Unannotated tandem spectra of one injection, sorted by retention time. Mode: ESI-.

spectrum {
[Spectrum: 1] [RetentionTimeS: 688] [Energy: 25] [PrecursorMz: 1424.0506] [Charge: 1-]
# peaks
• 78.958 : 2
• 140.012 : 1
• 253.219 : 2
• 255.234 : 26
• 281.249 : 100
• 282.254 : 1
• 301.948 : 2
• 418.276 : 3
• 436.284 : 8
• 462.308 : 2
• 700.532 : 36
• 700.667 : 2
• 952.967 : 1
• 1424.053 : 3
}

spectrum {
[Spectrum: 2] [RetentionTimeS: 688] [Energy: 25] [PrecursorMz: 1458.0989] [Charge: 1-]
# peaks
• 143.881 : 2
• 255.233 : 12
• 267.235 : 4
• 269.250 : 2
• 281.250 : 100
• 282.253 : 3
• 295.265 : 12
• 418.275 : 2
• 436.285 : 3
• 462.300 : 3
• 700.532 : 26
• 726.552 : 4
• 730.543 : 4
• 756.560 : 11
}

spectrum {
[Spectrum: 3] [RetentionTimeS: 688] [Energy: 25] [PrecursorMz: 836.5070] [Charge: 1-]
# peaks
• 213.008 : 7
• 255.234 : 20
• 281.249 : 85
• 283.265 : 43
• 305.249 : 100
• 305.285 : 8
• 307.263 : 8
• 697.540 : 6
• 700.529 : 59
• 712.056 : 6
• 752.286 : 7
• 768.555 : 39
• 790.500 : 7
• 830.926 : 6
}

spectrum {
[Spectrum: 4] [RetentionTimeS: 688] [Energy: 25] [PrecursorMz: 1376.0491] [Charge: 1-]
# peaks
• 117.085 : 8
• 128.846 : 9
• 186.854 : 10
• 255.234 : 100
• 275.048 : 9
• 281.250 : 100
• 301.870 : 13
• 431.361 : 11
• 436.288 : 14
• 674.524 : 44
• 700.538 : 50
}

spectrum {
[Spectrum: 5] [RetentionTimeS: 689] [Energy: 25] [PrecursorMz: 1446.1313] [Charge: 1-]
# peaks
• 78.958 : 2
• 207.153 : 1
• 246.172 : 2
• 253.218 : 2
• 255.234 : 22
• 281.249 : 100
• 282.253 : 4
• 418.272 : 4
• 436.285 : 9
• 700.530 : 43
• 701.535 : 2
• 819.372 : 1
• 1311.335 : 1
}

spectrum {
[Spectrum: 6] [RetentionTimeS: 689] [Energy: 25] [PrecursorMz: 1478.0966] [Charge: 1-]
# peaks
• 140.012 : 4
• 255.234 : 12
• 281.250 : 100
• 282.254 : 4
• 285.260 : 5
• 290.091 : 5
• 303.234 : 49
• 304.236 : 4
• 329.250 : 54
• 464.313 : 14
• 700.533 : 22
• 726.545 : 21
• 750.546 : 20
• 776.564 : 28
}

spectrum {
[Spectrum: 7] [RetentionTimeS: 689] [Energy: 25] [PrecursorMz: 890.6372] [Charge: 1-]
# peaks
• 78.958 : 8
• 152.996 : 18
• 169.927 : 5
• 311.277 : 10
• 339.329 : 33
• 355.266 : 100
• 398.223 : 4
• 475.321 : 18
• 492.350 : 14
• 493.329 : 8
• 705.471 : 5
• 803.564 : 11
• 830.610 : 36
• 890.626 : 14
}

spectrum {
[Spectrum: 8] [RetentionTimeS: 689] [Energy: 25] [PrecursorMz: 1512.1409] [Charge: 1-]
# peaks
• 114.815 : 3
• 127.767 : 4
• 169.397 : 3
• 180.313 : 3
• 224.437 : 3
• 253.217 : 4
• 255.234 : 17
• 281.214 : 5
• 281.249 : 100
• 303.234 : 7
• 436.285 : 7
• 700.529 : 41
• 726.546 : 3
• 748.933 : 3
}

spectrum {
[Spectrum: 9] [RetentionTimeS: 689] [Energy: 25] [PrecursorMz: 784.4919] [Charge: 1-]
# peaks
• 255.234 : 20
• 267.233 : 7
• 279.234 : 14
• 281.250 : 100
• 281.282 : 7
• 293.250 : 13
• 295.263 : 24
• 301.902 : 8
• 307.266 : 7
• 321.283 : 10
• 419.671 : 5
• 436.284 : 9
• 700.531 : 23
• 728.191 : 6
}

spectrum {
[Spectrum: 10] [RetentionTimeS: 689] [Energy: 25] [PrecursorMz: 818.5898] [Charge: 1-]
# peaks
• 255.236 : 6
• 259.244 : 7
• 267.233 : 7
• 269.249 : 7
• 281.250 : 42
• 282.253 : 19
• 283.258 : 8
• 295.266 : 7
• 303.234 : 100
• 307.265 : 7
• 308.269 : 10
• 464.317 : 11
• 750.547 : 30
• 758.594 : 37
}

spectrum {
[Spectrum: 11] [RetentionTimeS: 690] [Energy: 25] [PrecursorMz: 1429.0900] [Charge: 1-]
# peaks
• 78.958 : 1
• 253.218 : 2
• 255.234 : 6
• 256.238 : 1
• 281.250 : 100
• 282.253 : 28
• 436.284 : 3
• 444.289 : 2
• 462.300 : 5
• 463.302 : 1
• 700.531 : 13
• 701.534 : 12
• 726.547 : 14
• 727.551 : 14
}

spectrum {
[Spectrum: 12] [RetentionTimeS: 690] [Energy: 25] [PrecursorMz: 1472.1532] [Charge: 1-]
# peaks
• 253.220 : 6
• 255.234 : 13
• 281.250 : 100
• 282.253 : 10
• 283.262 : 4
• 305.249 : 9
• 306.253 : 4
• 436.286 : 7
• 462.301 : 3
• 700.531 : 29
• 701.537 : 6
• 702.543 : 3
• 726.549 : 7
• 769.559 : 4
}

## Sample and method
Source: Homo sapiens
Mass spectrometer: ABI Sciex 6600 TripleTOF
Study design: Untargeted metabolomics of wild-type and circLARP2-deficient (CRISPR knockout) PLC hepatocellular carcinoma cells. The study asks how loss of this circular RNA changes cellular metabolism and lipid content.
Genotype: wild type
Strain: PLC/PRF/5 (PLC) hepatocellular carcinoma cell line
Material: Cultured cells
Sample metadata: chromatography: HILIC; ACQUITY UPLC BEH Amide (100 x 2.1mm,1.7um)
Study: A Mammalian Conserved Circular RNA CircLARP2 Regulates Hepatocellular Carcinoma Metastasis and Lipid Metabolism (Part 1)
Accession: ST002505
